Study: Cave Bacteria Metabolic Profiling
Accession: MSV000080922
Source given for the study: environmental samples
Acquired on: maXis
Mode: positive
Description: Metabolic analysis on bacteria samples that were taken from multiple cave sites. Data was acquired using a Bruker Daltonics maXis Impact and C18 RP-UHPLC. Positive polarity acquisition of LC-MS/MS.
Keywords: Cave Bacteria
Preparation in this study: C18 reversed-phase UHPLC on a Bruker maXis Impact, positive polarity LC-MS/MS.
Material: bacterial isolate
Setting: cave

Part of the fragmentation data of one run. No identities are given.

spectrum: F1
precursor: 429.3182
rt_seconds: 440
peak_list:
- [110.072, 8]
- [120.039, 7]
- [123.121, 8]
- [145.097, 9]
- [147.091, 8]
- [147.118, 8]
- [151.155, 8]
- [155.083, 7]
- [156.079, 7]
- [185.059, 7]
- [210.118, 7]
- [264.148, 8]
- [324.336, 16]
- [328.238, 10]
- [348.084, 7]
- [369.154, 7]
- [376.068, 8]
- [429.316, 100]

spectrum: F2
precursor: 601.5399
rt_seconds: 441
peak_list:
- [97.105, 23]
- [111.122, 35]
- [121.099, 23]
- [149.131, 30]
- [153.130, 23]
- [163.147, 36]
- [167.142, 27]
- [181.158, 33]
- [191.176, 21]
- [213.185, 35]
- [247.242, 100]
- [265.252, 95]
- [266.255, 22]
- [283.261, 98]
- [284.266, 36]
- [301.140, 52]
- [323.253, 24]
- [327.230, 50]

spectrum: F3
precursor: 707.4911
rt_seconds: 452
peak_list:
- [186.126, 5]
- [251.078, 5]
- [265.150, 5]
- [267.112, 7]
- [292.223, 6]
- [301.159, 6]
- [303.264, 5]
- [315.186, 9]
- [321.233, 10]
- [327.979, 5]
- [330.167, 5]
- [350.283, 5]
- [382.743, 5]
- [407.324, 6]
- [408.265, 5]
- [419.869, 5]
- [505.300, 5]
- [707.490, 100]

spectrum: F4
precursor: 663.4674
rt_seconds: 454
peak_list:
- [181.073, 4]
- [218.134, 4]
- [229.123, 4]
- [260.106, 4]
- [292.250, 5]
- [324.679, 4]
- [327.228, 10]
- [328.234, 4]
- [329.247, 4]
- [337.091, 5]
- [353.961, 4]
- [357.203, 7]
- [482.332, 4]
- [526.231, 4]
- [538.006, 4]
- [622.022, 17]
- [661.312, 4]
- [663.463, 100]

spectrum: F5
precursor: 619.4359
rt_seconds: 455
peak_list:
- [125.992, 7]
- [291.938, 6]
- [331.951, 17]
- [351.958, 8]
- [352.945, 8]
- [373.964, 9]
- [393.969, 21]
- [395.962, 6]
- [413.976, 16]
- [415.972, 13]
- [455.987, 17]
- [457.981, 9]
- [475.993, 23]
- [477.988, 43]
- [540.004, 100]
- [541.006, 8]
- [558.013, 33]
- [619.441, 33]

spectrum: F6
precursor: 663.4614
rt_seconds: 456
peak_list:
- [86.088, 11]
- [144.072, 7]
- [203.107, 7]
- [205.054, 6]
- [230.971, 7]
- [231.116, 9]
- [279.221, 7]
- [327.225, 17]
- [344.227, 7]
- [351.955, 8]
- [425.205, 6]
- [446.114, 7]
- [496.083, 9]
- [505.321, 9]
- [561.258, 6]
- [563.309, 7]
- [622.028, 33]
- [663.468, 100]

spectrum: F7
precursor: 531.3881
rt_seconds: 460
peak_list:
- [130.053, 4]
- [133.060, 4]
- [150.059, 4]
- [157.017, 4]
- [166.925, 3]
- [183.101, 3]
- [185.099, 4]
- [256.263, 4]
- [261.097, 4]
- [261.225, 4]
- [280.941, 3]
- [321.181, 4]
- [322.226, 4]
- [323.187, 4]
- [440.748, 3]
- [451.002, 4]
- [490.292, 4]
- [531.385, 100]

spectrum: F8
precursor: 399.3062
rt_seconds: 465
peak_list:
- [115.046, 7]
- [126.973, 6]
- [141.018, 7]
- [149.984, 8]
- [161.966, 8]
- [176.864, 8]
- [195.088, 8]
- [201.013, 9]
- [214.212, 8]
- [266.083, 8]
- [270.966, 6]
- [295.020, 6]
- [299.894, 6]
- [311.295, 7]
- [321.242, 6]
- [332.940, 6]
- [397.239, 6]
- [399.308, 100]

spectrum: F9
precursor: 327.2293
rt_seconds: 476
peak_list:
- [86.097, 11]
- [98.048, 11]
- [133.063, 14]
- [133.088, 12]
- [195.110, 12]
- [212.884, 14]
- [214.131, 12]
- [214.250, 12]
- [214.890, 12]
- [243.178, 11]
- [251.837, 13]
- [256.146, 12]
- [267.190, 14]
- [270.148, 12]
- [283.097, 12]
- [310.321, 13]
- [325.211, 11]
- [327.228, 100]

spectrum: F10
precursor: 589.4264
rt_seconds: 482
peak_list:
- [137.133, 4]
- [155.085, 5]
- [158.968, 4]
- [164.918, 7]
- [204.034, 5]
- [206.895, 4]
- [238.063, 4]
- [264.839, 4]
- [306.244, 4]
- [345.208, 4]
- [349.223, 8]
- [351.246, 4]
- [351.253, 6]
- [352.272, 4]
- [376.427, 4]
- [411.367, 4]
- [585.436, 4]
- [589.423, 100]

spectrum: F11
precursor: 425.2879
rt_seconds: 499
peak_list:
- [107.087, 10]
- [121.098, 11]
- [160.040, 10]
- [163.143, 10]
- [173.098, 10]
- [174.068, 12]
- [179.030, 9]
- [184.885, 21]
- [189.012, 11]
- [191.080, 10]
- [223.159, 10]
- [288.150, 11]
- [301.131, 9]
- [307.236, 13]
- [313.177, 10]
- [359.347, 11]
- [377.029, 15]
- [425.286, 100]

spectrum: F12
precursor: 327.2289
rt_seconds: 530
peak_list:
- [109.101, 10]
- [131.059, 9]
- [131.080, 10]
- [135.118, 10]
- [137.966, 13]
- [149.128, 15]
- [160.906, 9]
- [165.119, 14]
- [185.126, 10]
- [195.069, 11]
- [230.868, 10]
- [271.840, 9]
- [281.150, 11]
- [284.300, 23]
- [286.051, 12]
- [324.388, 10]
- [325.213, 10]
- [327.228, 100]

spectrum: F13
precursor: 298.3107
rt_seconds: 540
peak_list:
- [88.077, 6]
- [95.089, 7]
- [102.092, 11]
- [113.095, 7]
- [114.089, 11]
- [116.104, 13]
- [117.108, 5]
- [121.102, 10]
- [129.094, 6]
- [131.107, 5]
- [135.118, 6]
- [211.110, 9]
- [255.078, 5]
- [280.289, 5]
- [280.311, 7]
- [296.051, 6]
- [296.295, 5]
- [298.306, 100]

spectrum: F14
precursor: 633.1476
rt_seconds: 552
peak_list:
- [223.063, 12]
- [225.046, 10]
- [266.995, 9]
- [268.997, 7]
- [285.010, 13]
- [286.014, 7]
- [287.004, 9]
- [301.065, 15]
- [355.072, 14]
- [356.071, 13]
- [357.068, 30]
- [358.072, 7]
- [359.068, 6]
- [361.020, 9]
- [373.096, 9]
- [430.082, 7]
- [431.079, 7]
- [633.146, 100]

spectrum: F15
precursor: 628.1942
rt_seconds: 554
peak_list:
- [167.053, 15]
- [207.033, 15]
- [223.063, 58]
- [224.061, 20]
- [225.042, 24]
- [266.997, 22]
- [281.051, 35]
- [285.009, 59]
- [286.011, 15]
- [299.060, 57]
- [355.068, 100]
- [356.068, 37]
- [357.067, 14]
- [359.024, 22]
- [361.023, 15]
- [371.101, 17]
- [373.091, 19]
- [429.166, 12]

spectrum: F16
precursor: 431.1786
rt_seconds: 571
peak_list:
- [90.979, 8]
- [109.106, 11]
- [110.063, 10]
- [121.100, 8]
- [125.095, 12]
- [126.065, 8]
- [156.012, 8]
- [160.116, 9]
- [162.907, 8]
- [206.101, 9]
- [210.023, 11]
- [223.109, 8]
- [245.235, 8]
- [287.159, 9]
- [345.726, 10]
- [415.160, 10]
- [429.277, 9]
- [431.176, 100]

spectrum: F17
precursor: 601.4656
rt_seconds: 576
peak_list:
- [131.089, 5]
- [184.889, 3]
- [185.132, 4]
- [251.125, 4]
- [267.111, 4]
- [284.832, 4]
- [317.006, 5]
- [325.062, 3]
- [352.261, 3]
- [361.317, 3]
- [403.244, 3]
- [465.222, 3]
- [465.315, 3]
- [496.571, 4]
- [501.197, 3]
- [599.439, 5]
- [599.827, 3]
- [601.466, 100]

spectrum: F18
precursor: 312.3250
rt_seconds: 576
peak_list:
- [100.072, 9]
- [101.069, 10]
- [102.090, 19]
- [107.087, 9]
- [117.852, 8]
- [125.092, 11]
- [130.128, 9]
- [187.177, 8]
- [189.124, 8]
- [198.104, 8]
- [200.205, 7]
- [256.264, 7]
- [270.188, 8]
- [271.169, 9]
- [285.235, 7]
- [295.997, 7]
- [310.312, 11]
- [312.325, 100]

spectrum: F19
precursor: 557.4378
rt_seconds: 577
peak_list:
- [90.980, 3]
- [101.067, 3]
- [184.887, 5]
- [190.909, 7]
- [197.967, 3]
- [223.112, 3]
- [236.068, 2]
- [262.828, 3]
- [283.827, 3]
- [390.340, 3]
- [391.264, 3]
- [396.170, 3]
- [401.211, 3]
- [439.439, 3]
- [440.252, 3]
- [499.165, 3]
- [555.505, 4]
- [557.436, 100]

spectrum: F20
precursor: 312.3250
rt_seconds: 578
peak_list:
- [76.949, 6]
- [95.083, 6]
- [114.089, 7]
- [116.104, 7]
- [128.106, 7]
- [143.079, 7]
- [144.137, 7]
- [149.026, 7]
- [150.094, 6]
- [163.067, 7]
- [184.127, 6]
- [186.191, 6]
- [210.187, 6]
- [242.240, 7]
- [255.075, 8]
- [285.913, 6]
- [310.310, 11]
- [312.324, 100]

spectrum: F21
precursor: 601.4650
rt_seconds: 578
peak_list:
- [124.089, 7]
- [203.064, 6]
- [240.881, 5]
- [258.064, 6]
- [262.831, 7]
- [266.112, 6]
- [267.095, 5]
- [267.170, 5]
- [268.152, 6]
- [282.983, 6]
- [330.210, 7]
- [342.782, 5]
- [374.097, 5]
- [374.239, 5]
- [431.178, 6]
- [501.517, 6]
- [534.728, 5]
- [601.464, 100]

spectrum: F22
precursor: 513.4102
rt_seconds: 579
peak_list:
- [89.057, 2]
- [97.074, 2]
- [107.083, 3]
- [157.032, 2]
- [169.048, 2]
- [175.136, 3]
- [182.126, 2]
- [190.899, 2]
- [209.111, 2]
- [219.130, 2]
- [250.045, 2]
- [263.124, 2]
- [308.206, 2]
- [314.106, 2]
- [343.212, 2]
- [359.208, 2]
- [466.469, 2]
- [513.410, 100]

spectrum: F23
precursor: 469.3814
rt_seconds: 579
peak_list:
- [129.159, 2]
- [147.108, 2]
- [162.910, 2]
- [166.063, 2]
- [166.096, 2]
- [175.031, 2]
- [243.119, 3]
- [284.805, 2]
- [310.170, 2]
- [310.230, 2]
- [329.918, 2]
- [343.248, 2]
- [356.955, 2]
- [416.227, 2]
- [424.372, 2]
- [466.531, 2]
- [466.949, 2]
- [469.385, 100]

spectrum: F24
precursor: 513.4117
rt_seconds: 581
peak_list:
- [141.091, 3]
- [148.983, 2]
- [153.062, 3]
- [181.957, 2]
- [184.880, 3]
- [221.970, 2]
- [227.084, 2]
- [251.159, 2]
- [265.299, 2]
- [287.165, 3]
- [289.098, 2]
- [295.160, 2]
- [344.227, 3]
- [373.278, 2]
- [408.779, 2]
- [490.045, 3]
- [502.127, 2]
- [513.408, 100]

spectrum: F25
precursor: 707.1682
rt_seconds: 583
peak_list:
- [223.064, 7]
- [224.066, 5]
- [225.060, 6]
- [226.043, 5]
- [268.996, 7]
- [283.049, 6]
- [285.006, 7]
- [287.003, 5]
- [299.058, 9]
- [341.021, 8]
- [355.070, 13]
- [356.066, 8]
- [357.067, 15]
- [358.064, 7]
- [361.028, 6]
- [371.094, 6]
- [372.096, 8]
- [707.168, 100]

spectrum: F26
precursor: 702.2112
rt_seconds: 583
peak_list:
- [149.046, 18]
- [223.064, 57]
- [225.044, 21]
- [267.002, 24]
- [281.051, 39]
- [285.008, 46]
- [299.060, 65]
- [300.062, 14]
- [341.016, 25]
- [355.069, 100]
- [356.066, 32]
- [357.062, 34]
- [359.028, 53]
- [360.027, 26]
- [371.099, 40]
- [429.089, 25]
- [430.083, 16]
- [431.077, 12]

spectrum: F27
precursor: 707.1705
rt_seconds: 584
peak_list:
- [167.056, 7]
- [225.052, 7]
- [226.050, 8]
- [283.056, 7]
- [284.807, 7]
- [287.005, 10]
- [299.062, 11]
- [300.058, 12]
- [301.056, 7]
- [342.009, 11]
- [355.067, 18]
- [356.073, 16]
- [357.066, 32]
- [358.071, 8]
- [360.027, 9]
- [361.032, 9]
- [431.079, 9]
- [707.165, 100]

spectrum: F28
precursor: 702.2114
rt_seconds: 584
peak_list:
- [149.045, 16]
- [167.054, 16]
- [223.062, 44]
- [225.043, 19]
- [266.999, 18]
- [281.049, 30]
- [285.011, 49]
- [297.084, 14]
- [299.060, 57]
- [300.058, 18]
- [355.068, 100]
- [356.070, 32]
- [357.063, 18]
- [359.026, 42]
- [360.024, 25]
- [371.094, 34]
- [429.091, 36]
- [445.120, 15]

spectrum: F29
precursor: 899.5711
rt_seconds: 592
peak_list:
- [190.901, 4]
- [217.949, 3]
- [225.214, 3]
- [235.058, 3]
- [238.216, 3]
- [238.975, 3]
- [239.227, 4]
- [277.102, 3]
- [286.822, 3]
- [287.809, 3]
- [333.012, 4]
- [353.804, 3]
- [384.799, 3]
- [388.273, 3]
- [407.707, 3]
- [565.112, 3]
- [738.517, 4]
- [899.569, 100]

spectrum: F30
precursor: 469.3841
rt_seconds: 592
peak_list:
- [89.997, 12]
- [91.053, 10]
- [123.121, 9]
- [144.124, 8]
- [245.792, 8]
- [260.827, 8]
- [269.048, 8]
- [299.151, 10]
- [305.007, 18]
- [406.868, 8]
- [412.408, 9]
- [431.814, 9]
- [440.094, 8]
- [466.501, 9]
- [466.542, 9]
- [467.405, 9]
- [467.442, 9]
- [469.385, 100]

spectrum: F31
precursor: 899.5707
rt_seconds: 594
peak_list:
- [81.064, 6]
- [123.116, 5]
- [145.047, 5]
- [168.047, 5]
- [183.088, 5]
- [184.948, 5]
- [208.910, 5]
- [221.021, 6]
- [273.948, 5]
- [345.323, 5]
- [349.276, 5]
- [370.266, 5]
- [386.759, 5]
- [387.291, 7]
- [737.509, 6]
- [737.551, 6]
- [795.365, 6]
- [899.571, 100]

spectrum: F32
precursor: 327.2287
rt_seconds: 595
peak_list:
- [93.072, 58]
- [107.087, 41]
- [110.103, 71]
- [131.084, 47]
- [143.079, 41]
- [149.026, 53]
- [150.025, 73]
- [156.012, 47]
- [187.226, 44]
- [207.118, 41]
- [213.128, 39]
- [228.077, 48]
- [239.104, 49]
- [239.147, 41]
- [256.260, 74]
- [259.138, 43]
- [325.204, 100]
- [325.327, 39]

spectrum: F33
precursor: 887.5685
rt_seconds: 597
peak_list:
- [97.029, 2]
- [138.889, 3]
- [226.216, 2]
- [284.807, 2]
- [288.821, 1]
- [328.104, 1]
- [341.220, 1]
- [387.269, 1]
- [388.269, 2]
- [390.272, 2]
- [426.370, 1]
- [451.331, 1]
- [457.157, 1]
- [460.158, 2]
- [715.421, 1]
- [725.523, 3]
- [726.500, 2]
- [887.566, 100]

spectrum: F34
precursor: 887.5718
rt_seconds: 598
peak_list:
- [97.030, 1]
- [101.079, 2]
- [109.029, 1]
- [127.042, 1]
- [128.043, 2]
- [137.131, 1]
- [196.866, 1]
- [221.003, 1]
- [299.259, 2]
- [370.260, 2]
- [371.265, 1]
- [387.189, 2]
- [387.265, 1]
- [388.287, 2]
- [477.155, 1]
- [595.832, 2]
- [725.525, 4]
- [887.567, 100]

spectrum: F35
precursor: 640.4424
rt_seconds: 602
peak_list:
- [117.093, 13]
- [133.081, 11]
- [140.054, 10]
- [140.900, 12]
- [163.143, 11]
- [216.095, 11]
- [267.079, 11]
- [274.103, 11]
- [284.813, 15]
- [307.913, 11]
- [391.366, 12]
- [402.127, 12]
- [429.282, 12]
- [474.904, 13]
- [517.372, 11]
- [523.498, 12]
- [623.263, 16]
- [640.442, 100]

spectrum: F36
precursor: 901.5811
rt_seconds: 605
peak_list:
- [90.975, 5]
- [219.169, 5]
- [230.080, 5]
- [254.824, 5]
- [285.816, 6]
- [321.281, 5]
- [365.159, 5]
- [370.268, 8]
- [388.262, 4]
- [427.266, 5]
- [540.804, 4]
- [577.002, 5]
- [649.381, 4]
- [710.269, 4]
- [739.537, 5]
- [742.507, 4]
- [754.427, 5]
- [901.580, 100]

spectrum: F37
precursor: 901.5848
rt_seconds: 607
peak_list:
- [124.055, 9]
- [165.920, 8]
- [190.906, 9]
- [191.900, 8]
- [291.938, 9]
- [301.269, 8]
- [307.808, 8]
- [369.207, 8]
- [369.245, 9]
- [370.265, 9]
- [394.250, 10]
- [406.335, 8]
- [410.783, 9]
- [420.158, 8]
- [709.950, 8]
- [859.284, 8]
- [899.553, 8]
- [901.589, 100]

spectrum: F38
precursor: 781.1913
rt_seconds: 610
peak_list:
- [223.062, 18]
- [225.051, 31]
- [227.045, 18]
- [281.050, 19]
- [299.062, 43]
- [300.063, 26]
- [301.059, 31]
- [343.014, 23]
- [355.069, 48]
- [356.065, 29]
- [357.069, 41]
- [358.068, 53]
- [359.040, 19]
- [360.033, 21]
- [371.109, 19]
- [372.100, 20]
- [373.092, 28]
- [781.190, 100]

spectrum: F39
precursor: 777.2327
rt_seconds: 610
peak_list:
- [223.063, 27]
- [266.993, 16]
- [281.052, 20]
- [285.008, 22]
- [297.083, 16]
- [299.062, 41]
- [300.064, 14]
- [301.065, 13]
- [341.014, 20]
- [355.070, 100]
- [356.072, 29]
- [357.072, 17]
- [359.031, 26]
- [361.021, 15]
- [371.097, 29]
- [373.090, 18]
- [429.094, 20]
- [445.120, 17]

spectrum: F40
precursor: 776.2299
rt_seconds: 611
peak_list:
- [149.044, 27]
- [223.063, 34]
- [225.043, 26]
- [266.991, 25]
- [267.998, 32]
- [285.009, 68]
- [286.003, 23]
- [297.079, 39]
- [299.062, 58]
- [300.055, 26]
- [355.068, 100]
- [356.076, 75]
- [357.065, 59]
- [359.025, 69]
- [371.099, 56]
- [372.103, 27]
- [415.031, 33]
- [429.085, 32]

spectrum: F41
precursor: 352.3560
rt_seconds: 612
peak_list:
- [86.094, 17]
- [131.093, 10]
- [140.115, 14]
- [160.121, 10]
- [161.131, 11]
- [164.120, 12]
- [168.932, 16]
- [186.066, 10]
- [187.836, 14]
- [189.121, 11]
- [201.164, 10]
- [206.083, 10]
- [284.300, 15]
- [306.241, 14]
- [310.356, 15]
- [328.072, 10]
- [333.197, 12]
- [352.354, 100]

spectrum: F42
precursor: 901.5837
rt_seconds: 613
peak_list:
- [127.038, 3]
- [145.049, 2]
- [190.898, 2]
- [223.210, 2]
- [369.266, 3]
- [370.273, 3]
- [387.295, 2]
- [388.275, 2]
- [661.360, 2]
- [739.516, 5]
- [740.520, 2]
- [742.556, 2]
- [802.415, 2]
- [817.715, 2]
- [832.547, 2]
- [877.884, 2]
- [884.032, 2]
- [901.585, 100]

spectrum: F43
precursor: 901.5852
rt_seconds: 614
peak_list:
- [109.019, 1]
- [123.112, 1]
- [312.000, 1]
- [341.191, 1]
- [369.255, 1]
- [388.268, 2]
- [388.301, 1]
- [459.289, 1]
- [468.257, 1]
- [538.462, 1]
- [574.941, 1]
- [739.509, 2]
- [740.623, 1]
- [807.463, 1]
- [883.941, 1]
- [899.037, 1]
- [899.088, 2]
- [901.585, 100]

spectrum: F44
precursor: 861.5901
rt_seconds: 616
peak_list:
- [81.035, 17]
- [85.053, 13]
- [95.085, 16]
- [103.042, 16]
- [109.035, 18]
- [183.063, 31]
- [207.226, 14]
- [283.268, 14]
- [299.253, 17]
- [311.269, 12]
- [313.275, 100]
- [314.276, 22]
- [341.261, 13]
- [369.262, 72]
- [371.242, 13]
- [387.271, 15]
- [421.294, 20]
- [443.317, 17]

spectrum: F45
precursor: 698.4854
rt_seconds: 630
peak_list:
- [95.089, 15]
- [111.111, 11]
- [161.129, 12]
- [173.162, 11]
- [190.907, 16]
- [224.051, 11]
- [233.117, 11]
- [267.261, 12]
- [307.236, 13]
- [311.309, 12]
- [355.274, 21]
- [365.117, 13]
- [415.166, 11]
- [426.296, 12]
- [467.195, 12]
- [561.371, 11]
- [695.545, 10]
- [698.482, 100]

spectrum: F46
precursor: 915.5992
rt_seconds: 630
peak_list:
- [95.089, 4]
- [125.132, 3]
- [130.139, 3]
- [152.156, 3]
- [207.219, 3]
- [208.218, 3]
- [299.908, 3]
- [329.092, 3]
- [369.291, 4]
- [392.224, 3]
- [561.386, 2]
- [714.109, 3]
- [714.523, 3]
- [751.841, 3]
- [754.531, 3]
- [826.793, 3]
- [892.272, 3]
- [915.604, 100]

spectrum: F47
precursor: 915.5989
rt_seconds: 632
peak_list:
- [145.047, 2]
- [191.067, 3]
- [379.185, 2]
- [389.281, 2]
- [434.051, 2]
- [558.592, 2]
- [736.507, 4]
- [753.551, 3]
- [754.525, 3]
- [755.588, 2]
- [783.446, 3]
- [809.673, 2]
- [836.797, 2]
- [872.610, 2]
- [872.950, 3]
- [902.102, 2]
- [911.008, 2]
- [915.607, 100]

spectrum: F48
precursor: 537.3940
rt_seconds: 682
peak_list:
- [90.975, 5]
- [174.971, 5]
- [177.118, 5]
- [256.257, 5]
- [259.056, 5]
- [262.175, 5]
- [312.201, 5]
- [315.191, 5]
- [325.216, 7]
- [343.212, 5]
- [345.231, 5]
- [369.217, 6]
- [388.117, 5]
- [413.249, 6]
- [466.362, 5]
- [502.083, 5]
- [535.323, 14]
- [537.395, 100]

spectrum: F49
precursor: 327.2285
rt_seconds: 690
peak_list:
- [90.979, 14]
- [140.836, 12]
- [192.867, 14]
- [210.878, 19]
- [215.141, 12]
- [215.891, 32]
- [217.881, 12]
- [228.900, 14]
- [233.902, 18]
- [235.907, 12]
- [236.887, 12]
- [245.875, 20]
- [255.215, 11]
- [262.896, 12]
- [263.889, 12]
- [284.286, 12]
- [325.216, 13]
- [327.227, 100]

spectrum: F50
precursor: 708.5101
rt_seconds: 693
peak_list:
- [110.960, 12]
- [158.964, 14]
- [161.091, 12]
- [170.987, 14]
- [224.960, 11]
- [266.288, 13]
- [291.228, 11]
- [495.268, 82]
- [496.273, 22]
- [551.332, 100]
- [552.337, 37]
- [607.392, 79]
- [607.888, 11]
- [608.400, 39]
- [609.407, 11]
- [663.454, 65]
- [664.455, 40]
- [665.496, 24]

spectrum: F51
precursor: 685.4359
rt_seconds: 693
peak_list:
- [90.977, 2]
- [140.905, 2]
- [212.998, 2]
- [221.006, 2]
- [232.999, 2]
- [239.067, 2]
- [241.020, 2]
- [276.048, 2]
- [319.116, 2]
- [351.982, 2]
- [445.318, 2]
- [489.285, 2]
- [497.263, 2]
- [553.333, 2]
- [589.002, 2]
- [681.468, 2]
- [683.433, 2]
- [685.437, 100]

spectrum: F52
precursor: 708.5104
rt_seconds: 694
peak_list:
- [190.899, 15]
- [437.201, 16]
- [439.205, 17]
- [495.265, 100]
- [496.275, 33]
- [497.269, 13]
- [508.227, 14]
- [551.328, 71]
- [551.412, 15]
- [552.333, 26]
- [553.327, 18]
- [607.390, 76]
- [608.391, 58]
- [609.390, 23]
- [663.461, 76]
- [663.535, 21]
- [664.452, 79]
- [665.483, 15]

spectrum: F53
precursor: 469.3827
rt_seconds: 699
peak_list:
- [118.977, 12]
- [128.970, 19]
- [138.967, 17]
- [158.966, 11]
- [174.989, 16]
- [190.049, 11]
- [245.117, 11]
- [253.075, 13]
- [254.009, 11]
- [265.089, 14]
- [330.200, 12]
- [333.056, 13]
- [345.223, 11]
- [420.305, 12]
- [466.199, 12]
- [467.255, 15]
- [467.294, 13]
- [469.389, 100]

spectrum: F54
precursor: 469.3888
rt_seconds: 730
peak_list:
- [104.046, 51]
- [118.087, 63]
- [159.109, 57]
- [162.086, 51]
- [213.172, 61]
- [214.992, 53]
- [218.055, 63]
- [243.058, 54]
- [254.041, 52]
- [270.080, 58]
- [284.108, 65]
- [314.061, 57]
- [343.230, 100]
- [344.315, 54]
- [350.823, 70]
- [355.261, 65]
- [466.435, 52]
- [466.527, 93]

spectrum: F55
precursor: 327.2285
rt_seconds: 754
peak_list:
- [90.983, 12]
- [91.050, 13]
- [145.102, 12]
- [193.039, 13]
- [194.872, 13]
- [202.873, 13]
- [215.890, 25]
- [219.876, 16]
- [222.873, 12]
- [230.864, 16]
- [233.896, 24]
- [235.898, 16]
- [238.880, 23]
- [240.881, 12]
- [243.885, 13]
- [260.132, 12]
- [325.208, 15]
- [327.230, 100]

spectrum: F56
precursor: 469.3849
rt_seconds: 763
peak_list:
- [90.977, 9]
- [109.061, 10]
- [162.999, 14]
- [172.960, 9]
- [187.019, 8]
- [191.023, 9]
- [202.043, 12]
- [210.014, 8]
- [211.087, 12]
- [245.132, 9]
- [251.131, 11]
- [252.971, 10]
- [301.173, 8]
- [343.214, 9]
- [357.196, 9]
- [466.533, 32]
- [467.546, 10]
- [469.380, 100]

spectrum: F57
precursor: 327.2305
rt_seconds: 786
peak_list:
- [107.963, 11]
- [112.956, 12]
- [115.963, 21]
- [117.956, 14]
- [133.843, 12]
- [158.967, 19]
- [165.020, 10]
- [192.873, 16]
- [203.898, 13]
- [212.826, 10]
- [215.889, 13]
- [217.882, 12]
- [228.892, 11]
- [234.903, 15]
- [238.878, 15]
- [263.886, 11]
- [325.209, 13]
- [327.228, 100]

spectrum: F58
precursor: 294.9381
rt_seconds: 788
peak_list:
- [112.018, 9]
- [115.964, 100]
- [116.964, 13]
- [117.960, 73]
- [118.970, 10]
- [119.050, 13]
- [119.956, 20]
- [133.977, 13]
- [135.977, 10]
- [157.027, 10]
- [158.962, 25]
- [178.055, 11]
- [211.946, 9]
- [229.957, 11]
- [233.950, 10]
- [255.300, 12]
- [264.093, 12]
- [293.151, 10]

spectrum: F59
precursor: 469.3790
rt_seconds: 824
peak_list:
- [80.880, 75]
- [90.973, 57]
- [126.976, 61]
- [162.997, 100]
- [176.001, 69]
- [184.891, 67]
- [189.997, 60]
- [190.999, 71]
- [228.120, 57]
- [232.012, 75]
- [247.054, 80]
- [259.085, 69]
- [274.960, 56]
- [287.180, 64]
- [290.087, 68]
- [328.221, 63]
- [467.149, 75]
- [467.403, 59]
